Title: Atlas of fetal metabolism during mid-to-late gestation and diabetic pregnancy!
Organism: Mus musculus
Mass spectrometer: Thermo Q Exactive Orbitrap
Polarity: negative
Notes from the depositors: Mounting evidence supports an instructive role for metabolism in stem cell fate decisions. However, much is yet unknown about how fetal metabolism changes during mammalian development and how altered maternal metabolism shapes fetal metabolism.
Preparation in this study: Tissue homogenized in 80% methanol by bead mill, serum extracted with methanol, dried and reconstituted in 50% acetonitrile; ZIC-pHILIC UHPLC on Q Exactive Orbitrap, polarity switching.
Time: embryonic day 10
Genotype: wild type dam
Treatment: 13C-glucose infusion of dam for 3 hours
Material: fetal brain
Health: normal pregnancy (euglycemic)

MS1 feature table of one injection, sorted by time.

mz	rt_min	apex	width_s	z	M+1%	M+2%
352.8892	9.37	9.1e4	56	-	-	-
312.9766	9.37	6.5e4	17	-	-	-
198.9167	9.37	6.3e4	80	-	-	-
410.9531	9.37	5.8e4	10	-	-	-
387.0089	9.37	5.3e4	17	-	-	-
434.8629	9.37	5.1e4	20	-	-	-
454.8368	9.37	5.0e4	23	-	-	-
524.8888	9.37	3.8e4	13	-	-	-
394.8449	9.37	3.6e4	36	-	-	-
348.0245	9.37	3.5e4	13	-	-	-
572.7878	9.37	3.3e4	30	-	-	-
330.8694	9.37	3.1e4	40	-	-	-
272.9466	9.37	2.7e4	13	-	-	-
428.8440	9.37	2.4e4	20	-	-	-
380.0216	9.43	1.8e5	20	-	-	-
426.9126	9.43	8.1e4	23	-	-	-
422.0249	9.43	8.1e4	17	-	-	-
134.9862	9.43	6.0e4	20	-	-	-
135.0457	9.43	5.1e4	37	-	-	-
206.9351	9.43	5.1e4	23	-	-	-
285.0296	9.43	4.6e4	16	-	-	-
184.0003	9.43	4.4e4	16	-	-	-
207.0463	9.43	4.3e4	13	-	-	-
207.0054	9.43	4.2e4	23	-	-	-
535.0351	9.43	4.1e4	17	-	-	-
663.0226	9.43	4.0e4	13	-	-	-
411.9944	9.43	3.9e4	17	-	-	-
326.9723	9.43	3.4e4	27	-	-	-
207.0904	9.43	3.4e4	30	-	-	-
493.9986	9.43	3.0e4	13	-	-	-
378.8855	9.43	2.0e4	26	-	-	-
160.0238	9.43	1.8e4	47	-	-	-
574.0760	9.48	1.2e5	20	1	52	-
282.0196	9.48	9.0e4	13	2	54	-
304.9813	9.48	8.9e4	26	-	-	-
289.1147	9.48	8.8e4	17	-	-	-
576.0826	9.48	8.2e4	16	1	43	-
361.0073	9.48	6.2e4	16	-	-	-
821.8905	9.48	4.7e4	20	-	-	-
283.5244	9.48	4.0e4	13	2	53	-
296.0073	9.48	3.9e4	87	-	-	-
258.9772	9.48	3.6e4	13	-	-	-
135.0076	9.48	3.3e4	40	-	-	-
298.0455	9.48	2.9e4	27	-	-	-
283.0229	9.48	2.9e4	13	-	-	-
484.9892	9.48	2.4e4	17	-	-	-
183.0033	9.54	1.8e5	20	-	-	-
139.0134	9.54	1.6e5	20	-	-	-
124.0059	9.54	1.6e5	23	-	-	-
723.9114	9.54	1.2e5	23	1	30	-
701.9404	9.54	9.6e4	20	-	-	-
252.4899	9.54	8.8e4	20	-	-	-
391.0257	9.54	8.2e4	17	-	-	-
264.4731	9.54	7.7e4	20	-	-	-
181.0132	9.54	7.6e4	20	-	-	-
182.9959	9.54	7.5e4	23	-	-	-
606.9741	9.54	4.4e4	20	-	-	-
506.0167	9.54	4.4e4	16	-	-	-
207.0221	9.54	3.7e4	23	-	-	-
206.9819	9.54	3.5e4	20	-	-	-
431.0377	9.54	3.2e4	16	-	-	-
280.9809	9.54	3.0e4	16	-	-	-
293.9684	9.54	3.0e4	20	-	-	-
276.9800	9.54	2.9e4	23	-	-	-
232.9785	9.54	2.6e4	53	-	-	-
178.9021	9.54	2.1e4	87	-	-	-
207.0005	9.54	1.7e4	16	-	-	-
254.2483	9.54	1.3e4	342	-	-	-
362.0498	9.60	1.7e5	20	1	26	15
530.9662	9.60	1.4e5	23	1	52	-
625.9335	9.60	1.4e5	23	1	41	18
346.9467	9.60	1.3e5	30	-	-	-
532.9730	9.60	9.1e4	23	1	41	-
134.9872	9.60	9.0e4	20	-	-	-
328.9362	9.60	8.9e4	27	-	-	-
425.0795	9.60	8.8e4	20	-	-	-
152.0008	9.60	8.3e4	20	-	-	-
406.0038	9.60	7.6e4	20	-	-	-
264.9801	9.60	7.5e4	20	2	55	-
408.0105	9.60	7.1e4	20	-	-	-
543.9331	9.60	7.0e4	20	-	-	-
500.9707	9.60	6.7e4	20	-	-	-
135.0232	9.60	6.2e4	46	-	-	-
516.9713	9.60	6.2e4	16	2	73	-
265.9834	9.60	5.5e4	20	2	41	-
565.9590	9.60	4.8e4	16	-	-	-
364.9571	9.60	4.4e4	27	-	-	-
429.0308	9.60	4.3e4	20	-	-	-
135.0689	9.60	4.3e4	37	-	-	-
94.9915	9.60	4.1e4	33	-	-	-
407.0075	9.60	4.0e4	20	-	-	-
536.0673	9.60	3.9e4	13	-	-	-
645.9199	9.60	3.8e4	20	-	-	-
608.9804	9.60	3.7e4	16	-	-	-
641.9104	9.60	3.4e4	23	-	-	-
505.6873	9.60	3.3e4	20	3	141	-
135.0491	9.60	3.1e4	27	-	-	-
545.9664	9.60	3.0e4	23	-	-	-
583.9640	9.60	2.6e4	20	-	-	-
184.9515	9.60	2.6e4	40	-	-	-
197.9869	9.60	2.6e4	17	-	-	-
430.0340	9.60	2.1e4	16	-	-	-
197.0192	9.60	2.1e4	16	-	-	-
460.0261	9.60	1.9e4	13	-	-	-
389.9571	9.60	1.8e4	20	-	-	-
119.0336	9.60	1.8e4	198	-	-	-
112.0389	9.60	1.8e4	64	-	-	-
79.9555	9.60	1.7e4	13	-	-	-
609.0861	9.60	1.7e4	13	-	-	-
346.0549	9.60	1.4e4	20	-	-	-
273.0124	9.65	1.4e5	17	-	-	-
135.0708	9.65	6.6e4	34	-	-	-
390.9535	9.65	6.2e4	27	-	-	-
319.0425	9.65	5.2e4	33	-	-	-
241.0109	9.65	3.6e4	17	-	-	-
201.9803	9.65	3.3e4	20	-	-	-
312.4631	9.65	3.0e4	23	-	-	-
308.9774	9.65	2.7e4	13	-	-	-
228.9957	9.65	2.5e4	37	-	-	-
365.0596	9.65	2.3e4	13	-	-	-
177.0416	9.70	2.3e5	20	-	-	-
265.0419	9.70	2.1e5	17	-	-	-
356.9985	9.70	1.5e5	17	1	26	24
178.0450	9.70	8.4e4	20	-	-	-
314.8793	9.70	7.3e4	41	-	-	-
134.0355	9.70	6.0e4	20	-	-	-
274.0156	9.70	5.6e4	17	-	-	-
363.0188	9.70	5.2e4	20	-	-	-
263.0351	9.70	5.0e4	13	-	-	-
360.0087	9.70	4.8e4	13	-	-	-
264.0385	9.70	4.5e4	13	-	-	-
647.9141	9.70	4.4e4	31	1	37	-
742.0666	9.70	3.4e4	20	-	-	-
388.9647	9.70	3.3e4	30	-	-	-
275.0191	9.70	3.2e4	13	-	-	-
549.9363	9.70	3.2e4	27	-	-	-
467.0428	9.70	3.0e4	13	-	-	-
310.9876	9.70	2.8e4	34	-	-	-
332.9789	9.70	2.7e4	17	-	-	-
154.9971	9.70	1.9e4	20	-	-	-
332.8895	9.70	1.8e4	27	-	-	-
241.2166	9.70	1.8e4	398	-	-	-
138.0295	9.70	1.3e4	13	-	-	-
663.8918	9.70	1.3e4	17	-	-	-
241.0587	9.76	2.4e5	30	1	6	-
260.0252	9.76	1.6e5	17	-	-	-
262.0319	9.76	1.5e5	17	-	-	-
261.0286	9.76	1.2e5	17	-	-	-
393.0067	9.76	7.8e4	20	-	-	-
198.9872	9.76	7.1e4	20	-	-	-
396.0161	9.76	4.0e4	17	-	-	-
339.0353	9.76	3.0e4	24	-	-	-
373.0991	9.76	3.0e4	17	-	-	-
745.8941	9.76	2.7e4	34	-	-	-
215.0552	9.76	1.8e4	38	-	-	-
139.0056	9.76	1.8e4	37	-	-	-
274.1403	9.82	1.3e5	17	-	-	-
187.9945	9.82	1.1e5	28	-	-	-
511.1034	9.82	6.2e4	17	-	-	-
302.1464	9.82	4.0e4	14	-	-	-
349.0533	9.82	3.4e4	24	-	-	-
282.9619	9.82	3.3e4	24	-	-	-
232.8926	9.82	3.3e4	80	-	-	-
225.0142	9.82	3.0e4	34	-	-	-
134.9241	9.82	1.9e4	152	-	-	-
155.0084	9.82	1.9e4	17	-	-	-
184.9843	9.87	2.3e5	28	1	18	15
461.0259	9.87	1.2e5	17	-	-	-
326.9800	9.87	1.1e5	17	-	-	-
151.0366	9.87	9.2e4	14	-	-	-
154.9736	9.87	6.9e4	17	-	-	-
443.0153	9.87	6.7e4	17	-	-	-
149.0078	9.87	6.5e4	21	-	-	-
489.0749	9.87	5.7e4	17	-	-	-
182.8956	9.87	5.4e4	21	-	-	-
325.0645	9.87	4.8e4	14	-	-	-
423.0413	9.87	4.1e4	17	-	-	-
220.8987	9.87	3.9e4	31	-	-	-
130.0314	9.87	3.1e4	14	-	-	-
492.0855	9.87	2.9e4	14	-	-	-
358.8859	9.87	2.9e4	37	-	-	-
372.1169	9.87	2.2e4	14	-	-	-
262.9623	9.87	2.2e4	24	-	-	-
521.0188	9.87	2.1e4	14	-	-	-
285.9719	9.87	1.5e4	20	-	-	-
402.0098	9.93	1.0e5	21	-	-	-
118.9972	9.93	6.7e4	28	-	-	-
272.9233	9.93	3.6e4	51	-	-	-
216.9149	9.93	2.6e4	77	-	-	-
136.0139	9.93	2.2e4	21	-	-	-
175.9453	9.93	2.2e4	38	-	-	-
260.1243	9.93	2.0e4	14	-	-	-
358.8683	9.93	1.9e4	14	-	-	-
200.9423	9.93	1.6e4	38	-	-	-
280.9091	9.93	1.1e4	20	-	-	-
252.9236	9.99	1.7e5	21	-	-	-
118.9501	9.99	1.4e5	97	-	-	-
201.1347	9.99	8.0e4	24	-	-	-
136.9607	9.99	7.3e4	94	-	-	-
182.0084	9.99	5.8e4	21	-	-	-
336.8866	9.99	5.7e4	27	-	-	-
238.9096	9.99	4.8e4	31	-	-	-
288.0831	9.99	4.4e4	21	-	-	-
196.9279	9.99	4.1e4	38	-	-	-
180.9509	9.99	4.1e4	91	-	-	-
224.9150	9.99	3.4e4	31	-	-	-
276.8945	9.99	3.1e4	27	-	-	-
356.8605	9.99	2.9e4	51	-	-	-
260.8916	9.99	2.8e4	27	-	-	-
254.8749	9.99	2.6e4	27	-	-	-
428.0151	9.99	2.4e4	21	-	-	-
238.8970	9.99	2.1e4	24	-	-	-
253.9231	9.99	2.1e4	14	-	-	-
294.9050	9.99	2.0e4	41	-	-	-
356.8972	9.99	1.9e4	38	-	-	-
316.8870	9.99	1.7e4	17	-	-	-
335.1006	9.99	1.7e4	17	-	-	-
270.9339	9.99	1.6e4	14	-	-	-
434.8503	9.99	1.4e4	17	-	-	-
236.8730	9.99	1.2e4	14	-	-	-
234.9255	9.99	1.1e4	28	-	-	-
213.0145	9.99	1.1e4	24	-	-	-
247.0816	9.99	1.0e4	14	-	-	-
338.0655	10.04	9.7e4	17	-	-	-
168.9800	10.04	7.1e4	31	-	-	-
330.9008	10.04	6.6e4	21	-	-	-
234.9129	10.04	6.6e4	24	-	-	-
289.0672	10.04	5.5e4	17	-	-	-
184.9668	10.04	4.7e4	57	-	-	-
312.8903	10.04	4.5e4	18	-	-	-
348.9132	10.04	3.5e4	38	-	-	-
195.0069	10.04	2.5e4	14	-	-	-
140.0702	10.04	2.2e4	75	-	-	-
172.0239	10.04	1.7e4	38	-	-	-
259.0123	10.04	1.5e4	24	-	-	-
217.0708	10.04	1.4e4	14	-	-	-
274.9058	10.04	1.1e4	17	-	-	-
258.8909	10.04	1.1e4	14	-	-	-
744.0823	10.11	1.2e5	21	1	27	10
535.0827	10.11	9.1e4	21	2	46	-
371.5373	10.11	7.1e4	21	-	-	-
184.0602	10.11	1.9e4	51	-	-	-
139.0386	10.11	1.9e4	14	-	-	-
245.0660	10.11	1.2e4	17	-	-	-
165.0391	10.16	1.3e5	27	-	-	-
236.0226	10.16	1.3e5	17	-	-	-
313.0033	10.16	6.3e4	34	-	-	-
829.0775	10.16	5.3e4	21	-	-	-
753.0831	10.16	4.7e4	21	-	-	-
807.0969	10.16	4.7e4	17	-	-	-
307.1505	10.16	4.0e4	35	-	-	-
390.9803	10.16	2.4e4	34	-	-	-
851.0579	10.16	2.2e4	17	-	-	-
671.0758	10.16	1.7e4	17	-	-	-
374.9504	10.16	1.6e4	17	-	-	-
78.7924	10.16	1.6e4	14	-	-	-
356.3866	10.16	1.1e4	13	-	-	-
381.2022	10.16	1.0e4	27	-	-	-
200.9852	10.22	2.2e5	24	1	8	-
731.1018	10.22	1.8e5	21	1	30	10
588.0733	10.22	9.1e4	17	1	28	17
156.0037	10.22	8.9e4	21	-	-	-
182.9369	10.22	8.1e4	17	-	-	-
183.0297	10.22	7.1e4	54	-	-	-
306.0664	10.22	6.3e4	17	-	-	-
655.1084	10.22	6.1e4	21	1	27	-
649.0939	10.22	4.9e4	21	1	32	-
667.0628	10.22	4.5e4	21	1	56	48
747.0672	10.22	3.3e4	21	-	-	-
254.9809	10.22	2.9e4	21	-	-	-
112.0138	10.22	2.8e4	17	-	-	-
822.2307	10.22	2.1e4	17	-	-	-
769.0502	10.22	2.0e4	17	-	-	-
682.1097	10.22	1.8e4	14	-	-	-
769.0966	10.22	1.6e4	17	-	-	-
70.3483	10.22	1.5e4	14	-	-	-
677.0894	10.22	1.4e4	14	-	-	-
312.0070	10.22	1.4e4	31	-	-	-
198.0143	10.22	1.2e4	17	-	-	-
262.9526	10.28	2.4e5	17	-	-	-
200.9642	10.28	1.5e5	14	-	-	-
110.9685	10.28	8.4e4	17	-	-	-
209.9749	10.28	7.7e4	17	-	-	-
340.9295	10.28	5.4e4	17	-	-	-
610.1111	10.28	4.3e4	17	-	-	-
201.0394	10.28	2.9e4	24	-	-	-
465.9808	10.28	2.8e4	20	-	-	-
275.0875	10.28	2.5e4	17	-	-	-
269.9420	10.28	2.3e4	17	-	-	-
132.9935	10.28	2.1e4	14	-	-	-
263.9518	10.28	1.9e4	17	-	-	-
281.0509	10.28	1.5e4	14	-	-	-
181.0245	10.28	1.1e4	24	-	-	-
775.0622	10.28	1.0e4	14	-	-	-
169.9839	10.33	1.3e5	17	-	-	-
228.9202	10.33	1.2e5	21	-	-	-
261.0721	10.33	1.1e5	17	-	-	-
204.9978	10.33	7.9e4	24	-	-	-
287.9526	10.33	7.8e4	17	-	-	-
366.9259	10.33	7.8e4	17	-	-	-
182.9562	10.33	7.4e4	165	-	-	-
270.9383	10.33	7.0e4	17	-	-	-
208.9458	10.33	6.8e4	17	-	-	-
246.0611	10.33	6.2e4	17	-	-	-
88.9956	10.33	5.1e4	20	-	-	-
88.9770	10.33	4.9e4	17	-	-	-
289.9483	10.33	3.0e4	17	-	-	-
244.9517	10.33	3.0e4	17	-	-	-
182.9459	10.33	2.4e4	41	-	-	-
290.9459	10.33	2.0e4	14	-	-	-
246.9309	10.33	1.6e4	17	-	-	-
203.0550	10.33	1.6e4	38	-	-	-
233.0658	10.33	1.3e4	17	-	-	-
208.9365	10.39	9.1e4	13	-	-	-
182.9548	10.39	8.3e4	254	-	-	-
182.9886	10.39	8.3e4	20	-	-	-
182.9348	10.39	8.2e4	52	-	-	-
247.0564	10.39	8.0e4	20	-	-	-
182.8958	10.39	5.0e4	27	-	-	-
88.9643	10.39	3.4e4	20	-	-	-
184.9517	10.39	2.5e4	75	-	-	-
180.9801	10.39	1.6e4	31	-	-	-
198.0034	10.39	1.6e4	27	-	-	-
127.0750	10.39	1.1e4	45	-	-	-
264.9419	10.45	2.1e5	14	-	-	-
216.9178	10.45	1.8e5	24	-	-	-
348.9017	10.45	1.0e5	28	-	-	-
182.8978	10.45	9.7e4	164	-	-	-
267.9519	10.45	9.1e4	14	-	-	-
314.8951	10.45	5.8e4	20	-	-	-
344.0283	10.45	5.5e4	14	-	-	-
158.9331	10.45	5.1e4	28	-	-	-
238.9003	10.45	4.6e4	24	-	-	-
79.9555	10.45	3.7e4	14	-	-	-
96.9464	10.45	3.7e4	17	-	-	-
314.8851	10.45	3.2e4	14	-	-	-
176.9255	10.45	3.1e4	14	-	-	-
330.8912	10.45	2.8e4	20	-	-	-
336.8770	10.45	2.7e4	27	-	-	-
304.9814	10.45	2.6e4	17	-	-	-
170.9921	10.45	2.5e4	14	-	-	-
99.0073	10.45	2.3e4	24	-	-	-
182.9273	10.45	2.2e4	31	-	-	-
404.0424	10.45	2.0e4	20	-	-	-
254.8652	10.45	1.9e4	20	-	-	-
96.9543	10.45	1.6e4	24	-	-	-
174.9072	10.45	1.5e4	14	-	-	-
182.9422	10.45	1.5e4	45	-	-	-
260.8823	10.45	1.4e4	17	-	-	-
426.8789	10.45	1.3e4	17	-	-	-
196.9306	10.50	1.6e5	14	-	-	-
252.9141	10.50	1.4e5	24	-	-	-
195.9258	10.50	1.4e5	14	-	-	-
254.9030	10.50	1.3e5	20	-	-	-
272.9137	10.50	1.3e5	24	-	-	-
308.0472	10.50	8.4e4	20	-	-	-
232.8826	10.50	6.5e4	17	-	-	-
97.9580	10.50	5.9e4	20	-	-	-
176.9158	10.50	5.4e4	14	-	-	-
306.9970	10.50	4.9e4	17	-	-	-
254.8935	10.50	4.9e4	14	-	-	-
152.9162	10.50	4.3e4	20	-	-	-
218.9040	10.50	4.2e4	14	-	-	-
336.8671	10.50	4.1e4	14	-	-	-
336.8575	10.50	3.7e4	14	-	-	-
136.9386	10.50	3.3e4	20	-	-	-
238.8905	10.50	3.3e4	14	-	-	-
175.9360	10.50	3.0e4	17	-	-	-
176.9318	10.50	2.7e4	14	-	-	-
184.9873	10.50	2.7e4	101	-	-	-
218.9433	10.50	2.6e4	17	-	-	-
374.8981	10.50	2.2e4	17	-	-	-
282.9524	10.50	2.2e4	14	-	-	-
296.9210	10.50	2.2e4	20	-	-	-
134.9146	10.50	2.1e4	24	-	-	-
332.8803	10.50	2.1e4	14	-	-	-
192.9089	10.50	2.0e4	20	-	-	-
350.8897	10.50	1.8e4	17	-	-	-
136.9512	10.50	1.7e4	14	-	-	-
218.9131	10.50	1.2e4	20	-	-	-
120.9364	10.50	1.2e4	17	-	-	-
78.9576	10.56	1.7e5	24	-	-	-
402.9938	10.56	1.0e5	24	1	28	23
509.9449	10.56	6.3e4	21	1	40	-
96.9477	10.56	5.2e4	17	-	-	-
602.9072	10.56	5.1e4	21	1	41	24
254.4695	10.56	4.9e4	24	2	29	-
194.8948	10.56	4.7e4	17	-	-	-
271.9242	10.56	4.0e4	20	-	-	-
700.8817	10.56	2.7e4	17	-	-	-
158.9237	10.56	2.2e4	28	-	-	-
166.9972	10.56	1.7e4	18	-	-	-
408.0106	10.56	1.6e4	17	-	-	-
196.9400	10.56	1.6e4	14	-	-	-
522.9394	10.56	1.4e4	14	-	-	-
180.9415	10.56	1.4e4	14	-	-	-
275.0167	10.56	1.3e4	31	-	-	-
171.0763	10.56	9.8e3	37	-	-	-
288.9865	10.61	1.9e5	17	1	20	-
486.9731	10.61	1.8e5	24	-	-	-
